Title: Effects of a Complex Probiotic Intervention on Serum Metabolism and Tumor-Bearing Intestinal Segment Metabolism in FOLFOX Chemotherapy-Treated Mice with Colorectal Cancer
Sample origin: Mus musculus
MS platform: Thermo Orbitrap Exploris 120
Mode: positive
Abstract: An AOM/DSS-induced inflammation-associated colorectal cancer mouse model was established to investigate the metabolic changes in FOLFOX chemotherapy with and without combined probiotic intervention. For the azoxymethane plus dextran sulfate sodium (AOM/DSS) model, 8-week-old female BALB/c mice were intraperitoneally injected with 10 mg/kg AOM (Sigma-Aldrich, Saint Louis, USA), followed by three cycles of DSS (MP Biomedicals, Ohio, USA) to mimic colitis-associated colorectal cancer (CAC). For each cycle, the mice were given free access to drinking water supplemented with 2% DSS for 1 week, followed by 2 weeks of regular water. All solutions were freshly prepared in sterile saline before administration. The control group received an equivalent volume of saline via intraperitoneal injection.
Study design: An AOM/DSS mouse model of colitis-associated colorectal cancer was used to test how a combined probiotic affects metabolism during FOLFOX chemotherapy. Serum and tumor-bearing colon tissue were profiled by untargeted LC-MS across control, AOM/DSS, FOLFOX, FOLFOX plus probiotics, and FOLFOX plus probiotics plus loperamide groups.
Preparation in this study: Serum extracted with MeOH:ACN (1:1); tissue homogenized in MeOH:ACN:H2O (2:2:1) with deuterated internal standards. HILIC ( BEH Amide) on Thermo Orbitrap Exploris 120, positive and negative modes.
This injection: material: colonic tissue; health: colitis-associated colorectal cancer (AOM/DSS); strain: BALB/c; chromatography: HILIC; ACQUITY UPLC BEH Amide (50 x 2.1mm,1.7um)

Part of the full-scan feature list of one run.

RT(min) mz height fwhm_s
3.62 147.115 1.3e6 3
3.62 202.166 3.8e5 9
3.62 164.930 3.1e5 15
3.62 171.113 2.7e5 4
3.62 238.999 2.0e5 5
3.62 361.942 2.0e5 6
3.62 295.970 1.7e5 5
3.62 389.215 1.7e5 3
3.62 212.064 1.7e5 3
3.62 210.076 1.7e5 4
3.62 304.049 1.3e5 5
3.63 259.140 4.9e5 5
3.63 301.151 3.8e5 4
3.63 172.133 2.9e5 4
3.63 228.997 2.7e5 4
3.63 345.076 2.4e5 7
3.63 260.027 2.4e5 3
3.63 238.045 1.9e5 3
3.63 196.097 1.8e5 4
3.63 216.063 1.7e5 3
3.63 914.491 1.6e5 3
3.64 176.128 1.7e6 3
3.64 277.150 1.6e6 5
3.64 274.187 1.5e6 11
3.64 177.024 1.3e6 7
3.64 190.107 5.5e5 4
3.64 304.175 4.3e5 3
3.64 174.149 4.1e5 3
3.64 189.005 3.2e5 3
3.64 188.128 2.0e5 3
3.64 233.113 1.9e5 3
3.64 226.210 1.7e5 13
3.64 165.066 1.7e5 14
3.64 163.050 1.6e5 12
3.64 124.024 1.5e5 14
3.65 72.081 2.3e6 5
3.65 89.107 1.7e6 15
3.65 171.088 1.1e6 3
3.65 434.189 1.1e6 3
3.65 107.967 1.0e6 13
3.65 184.979 7.6e5 3
3.65 156.077 6.1e5 3
3.65 91.050 4.6e5 4
3.65 122.081 4.2e5 3
3.65 442.277 4.2e5 3
3.65 228.001 3.7e5 4
3.65 246.181 3.4e5 5
3.65 284.135 3.2e5 9
3.65 243.109 3.1e5 12
3.65 270.120 2.7e5 5
3.65 214.112 2.6e5 3
3.65 147.085 2.2e5 6
3.65 173.092 1.9e5 12
3.65 197.140 1.5e5 13
3.65 191.139 1.4e5 15
3.65 165.102 1.4e5 14
3.67 133.061 1.8e6 8
3.67 184.037 5.6e5 5
3.67 184.133 3.4e5 6
3.67 300.202 2.7e5 2
3.67 166.026 2.5e5 3
3.67 87.055 2.0e5 3
3.68 365.069 1.8e6 5
3.68 448.143 1.6e6 4
3.68 434.128 7.9e5 4
3.69 161.130 1.4e6 3
3.69 446.159 1.0e6 3
3.70 545.181 1.9e6 3
3.70 619.195 1.5e6 3
3.70 408.642 1.3e6 3
3.70 88.256 1.3e6 3
3.70 98.986 1.0e6 3
3.70 559.177 9.6e5 3
3.70 621.177 9.1e5 3
3.70 124.998 8.9e5 3
3.70 240.100 8.8e5 3
3.70 86.096 8.0e5 5
3.70 451.132 7.7e5 3
3.70 98.983 6.7e5 3
3.70 189.098 6.6e5 3
3.70 340.100 6.3e5 3
3.70 735.161 6.1e5 3
3.70 641.168 5.9e5 3
3.70 166.064 5.2e5 3
3.70 86.098 4.6e5 3
3.70 638.145 3.5e5 3
3.70 198.974 2.6e5 5
3.71 386.120 2.0e6 5
3.71 627.173 1.6e6 3
3.71 539.155 1.6e6 3
3.71 521.143 1.5e6 3
3.71 432.222 1.5e6 4
3.71 261.605 1.1e6 3
3.71 403.134 1.1e6 3
3.71 71.073 9.6e5 3
3.71 383.069 7.9e5 3
3.71 407.116 7.4e5 4
3.71 344.072 6.4e5 4
3.71 167.010 6.2e5 5
3.71 426.112 5.5e5 4
3.71 368.110 3.7e5 3
3.71 381.043 3.3e5 4
3.71 71.074 3.3e5 4
3.72 266.076 2.2e6 3
3.72 176.092 1.5e6 4
3.72 244.094 1.0e6 4
3.72 414.186 8.9e5 5
3.72 225.100 8.8e5 5
3.72 189.123 8.7e5 5
3.72 440.061 7.5e5 4
3.72 227.081 6.2e5 4
3.73 282.050 1.8e6 3
3.73 225.207 1.4e6 47
3.73 286.150 9.5e5 3
3.73 449.127 8.0e5 3
3.73 329.218 6.5e5 10
3.73 302.145 5.4e5 3
3.73 471.110 4.9e5 2
3.73 188.992 4.5e5 7
3.73 206.152 3.4e5 39
3.73 171.087 1.9e5 5
3.73 220.066 1.8e5 7
3.73 86.060 1.4e5 51
3.74 453.101 1.7e6 2
3.74 475.083 1.6e6 2
3.74 431.119 1.6e6 2
3.74 195.003 1.4e6 3
3.74 159.076 1.3e6 7
3.74 254.019 1.0e6 3
3.74 497.065 9.0e5 3
3.74 198.052 8.9e5 3
3.74 481.152 6.6e5 3
3.74 635.325 4.6e5 3
3.74 190.107 3.5e5 3
3.74 320.036 3.0e5 3
3.74 457.058 2.4e5 3
3.74 345.213 2.1e5 5
3.74 211.144 2.0e5 3
3.74 269.161 1.6e5 6
3.75 198.085 1.9e6 5
3.75 429.062 1.3e6 3
3.75 276.001 1.2e6 3
3.75 240.087 1.0e6 3
3.75 375.199 9.8e5 3
3.75 318.167 6.3e5 3
3.75 435.076 5.7e5 3
3.75 401.215 4.9e5 3
3.75 451.044 4.6e5 3
3.75 284.135 4.4e5 7
3.75 227.114 4.0e5 17
3.75 334.663 4.0e5 3
3.75 336.705 3.9e5 3
3.75 549.281 3.6e5 3
3.75 255.098 3.1e5 9
3.75 445.036 2.5e5 3
3.75 399.145 2.0e5 5
3.75 357.249 2.0e5 3
3.75 176.992 1.8e5 3
3.75 417.245 1.8e5 3
3.75 338.182 1.7e5 4
3.75 281.106 1.7e5 10
3.75 467.018 1.5e5 3
3.75 298.187 1.4e5 15
3.77 198.038 1.9e6 5
3.77 136.064 1.9e6 4
3.77 168.077 1.8e6 13
3.77 102.055 1.6e6 4
3.77 361.059 1.4e6 4
3.77 170.092 1.3e6 12
3.77 174.087 1.2e6 31
3.77 367.073 1.2e6 4
3.77 89.055 1.0e6 4
3.77 383.041 9.1e5 4
3.77 153.071 8.8e5 4
3.77 213.098 7.9e5 16
3.77 578.305 7.2e5 5
3.77 389.055 7.2e5 4
3.77 214.059 6.9e5 4
3.77 107.065 5.6e5 4
3.77 314.171 5.2e5 9
3.77 215.139 4.8e5 3
3.77 270.119 4.5e5 7
3.77 399.016 3.8e5 3
3.77 169.058 3.4e5 5
3.77 149.058 2.9e5 4
3.77 377.034 2.9e5 3
3.77 257.124 2.6e5 15
3.77 375.260 2.4e5 3
3.77 214.012 2.4e5 5
3.77 153.077 2.3e5 3
3.77 371.240 2.2e5 4
3.77 373.087 2.2e5 3
3.77 289.187 2.1e5 5
3.77 317.218 1.8e5 3
3.77 255.145 1.7e5 10
3.77 227.034 1.7e5 4
3.77 189.160 1.5e5 17
3.77 345.078 1.5e5 3
3.77 333.060 1.4e5 3
3.77 402.246 1.3e5 3
3.78 175.071 1.3e6 3
3.78 112.087 1.3e6 12
3.78 207.998 6.5e5 5
3.78 284.161 5.3e5 6
3.78 126.102 3.3e5 48
3.78 405.029 2.6e5 3
3.78 311.983 2.5e5 5
3.78 173.103 2.2e5 7
3.78 181.085 2.1e5 3
3.78 185.032 2.1e5 4
3.78 127.123 2.1e5 17
3.78 219.134 2.1e5 3
3.78 186.124 2.0e5 12
3.78 101.071 2.0e5 11
3.78 574.061 1.9e5 3
3.78 558.091 1.9e5 3
3.78 95.060 1.9e5 10
3.78 580.074 1.8e5 3
3.78 119.118 1.8e5 10
3.78 195.123 1.7e5 19
3.78 395.069 1.6e5 3
3.78 157.061 1.5e5 3
3.78 189.134 1.4e5 14
3.78 373.219 1.4e5 5
3.78 103.123 1.4e5 14
3.78 227.223 1.4e5 17
3.78 252.033 1.3e5 5
3.79 214.006 1.1e6 6
3.79 246.181 8.5e5 4
3.79 220.020 5.2e5 7
3.79 142.134 4.2e5 12
3.79 234.123 4.2e5 5
3.79 229.980 3.7e5 5
3.79 203.139 3.4e5 5
3.79 158.092 2.3e5 17
3.79 277.002 1.5e5 5
3.79 235.994 1.5e5 5
3.79 115.086 1.4e5 50
3.79 221.642 1.4e5 3
3.80 276.192 2.2e6 4
3.80 276.144 6.0e5 3
3.80 177.024 4.8e5 11
3.80 346.172 3.0e5 5
3.80 298.983 1.8e5 3
3.80 404.225 1.6e5 4
3.80 303.177 1.6e5 3
3.80 75.055 1.5e5 39
3.80 249.108 1.5e5 3
3.80 346.060 1.5e5 7
3.80 314.957 1.3e5 3
3.81 89.107 1.8e6 16
3.81 347.044 5.0e5 3
3.81 369.025 3.8e5 3
3.81 288.130 2.8e5 3
3.81 102.128 2.1e5 51
3.81 353.058 2.0e5 3
3.81 375.040 1.6e5 3
3.81 385.000 1.5e5 3
3.81 288.228 1.4e5 5
3.81 447.725 1.3e5 3
3.82 245.124 3.1e5 3
3.82 297.967 2.7e5 8
3.82 88.039 2.6e5 8
3.82 176.066 2.1e5 3
3.82 602.308 2.0e5 5
3.83 134.045 1.7e6 8
3.83 199.990 8.8e5 7
3.83 134.081 8.6e5 4
3.83 384.115 6.0e5 3
3.83 333.028 5.7e5 5
3.83 193.982 4.9e5 6
3.83 355.010 3.9e5 5
3.83 215.964 3.3e5 8
3.83 319.017 3.1e5 3
3.83 370.985 2.0e5 5
3.83 262.987 1.9e5 6
3.83 349.003 1.7e5 5
3.85 283.165 1.2e6 3
3.85 107.967 6.3e5 15
3.85 178.992 3.3e5 8
3.85 740.877 2.8e5 3
3.85 175.109 2.6e5 10
3.85 299.160 2.3e5 3
3.85 357.213 2.2e5 3
3.85 300.942 1.5e5 8
3.85 238.017 1.5e5 8
3.85 239.983 1.4e5 8
3.86 331.209 1.2e6 3
3.86 220.118 7.5e5 3
3.86 324.097 6.2e5 3
3.86 162.076 5.7e5 4
3.86 156.102 5.2e5 3
3.86 430.205 4.4e5 3
3.86 258.144 3.9e5 3
3.86 303.130 3.1e5 3
3.86 284.968 1.9e5 8
3.86 147.168 1.9e5 16
3.86 291.076 1.7e5 6
3.86 278.961 1.5e5 9
3.86 389.215 1.4e5 3
3.86 158.081 1.3e5 8
3.87 72.081 2.3e6 14
3.87 276.166 1.8e6 6
3.87 219.097 1.3e6 3
3.87 280.035 7.6e5 3
3.87 286.043 5.9e5 3
3.87 129.102 5.0e5 14
3.87 235.129 3.5e5 6
3.87 402.209 3.0e5 2
3.87 142.948 2.3e5 15
3.87 370.052 1.6e5 6
3.87 206.055 1.5e5 3
3.87 417.245 1.3e5 4
3.88 157.083 1.2e6 20
3.88 91.050 8.2e5 30
3.88 276.155 6.6e5 3
3.88 348.070 6.6e5 6
3.88 287.171 4.1e5 3
3.88 270.145 3.0e5 12
3.88 352.055 2.5e5 11
3.88 165.066 1.8e5 57
3.88 266.123 1.6e5 13
3.89 200.032 1.1e6 2
3.89 222.014 7.6e5 2
3.89 192.098 3.0e5 6
3.90 256.094 1.4e6 5
3.90 140.002 5.8e5 54
3.90 272.172 5.0e5 6
3.92 235.092 6.6e5 4
3.92 332.053 6.4e5 3
3.92 330.073 6.4e5 17
3.92 293.044 5.4e5 3
3.92 316.150 2.3e5 4
3.92 124.024 2.2e5 50
3.92 302.146 2.0e5 4
3.92 279.056 1.5e5 3
3.92 374.037 1.5e5 10
3.93 243.109 1.1e6 4
3.93 276.119 1.0e6 3
3.93 165.051 1.0e6 90
3.93 217.082 4.7e5 3
3.93 181.028 4.6e5 75
3.93 144.927 3.5e5 13
3.93 298.101 2.9e5 3
3.93 218.077 2.5e5 3
3.93 205.118 1.7e5 5
3.93 159.113 1.7e5 52
3.93 389.178 1.5e5 5
3.93 272.975 1.5e5 5
3.93 346.047 1.5e5 13
3.94 282.035 1.7e6 4
3.94 304.017 8.7e5 4
3.94 290.207 8.3e5 4
3.94 241.129 6.7e5 4
3.94 319.991 3.3e5 4
3.94 298.009 3.2e5 5
3.94 247.004 1.8e5 13
3.94 325.999 1.7e5 4
3.94 164.930 1.7e5 12
3.94 242.042 1.6e5 4
3.94 221.077 1.4e5 3
3.95 285.119 2.3e6 6
3.95 355.092 1.3e6 4
3.95 249.119 1.0e6 4
3.95 377.074 6.4e5 4
3.95 231.108 4.0e5 5
3.95 210.133 3.4e5 7
3.95 300.155 2.8e5 6
3.95 343.234 2.5e5 6
3.95 399.056 2.3e5 3
3.95 163.050 2.0e5 52
3.95 228.027 1.8e5 4
3.95 160.901 1.8e5 13
3.95 393.048 1.6e5 2
3.95 391.194 1.6e5 3
3.95 405.022 1.5e5 3
3.95 244.140 1.5e5 4
3.95 344.052 1.4e5 8
3.96 345.084 1.6e6 5
3.96 177.033 1.3e6 7
3.96 430.704 1.0e6 4
3.96 367.066 5.4e5 4
3.96 343.209 4.6e5 6
3.96 361.058 3.8e5 5
3.96 389.048 2.4e5 4
3.96 78.956 2.2e5 15
3.96 302.135 2.1e5 4
3.96 383.040 1.9e5 3
3.96 427.205 1.7e5 3
3.96 167.048 1.5e5 54
3.96 123.941 1.5e5 13
3.96 286.140 1.5e5 5
3.96 247.103 1.4e5 4
3.97 303.130 6.5e5 4
3.97 303.177 6.3e5 4
3.97 262.176 5.9e5 4
3.97 271.104 4.4e5 4
3.97 340.198 2.1e5 3
3.97 182.078 1.5e5 4
3.97 249.046 1.4e5 3
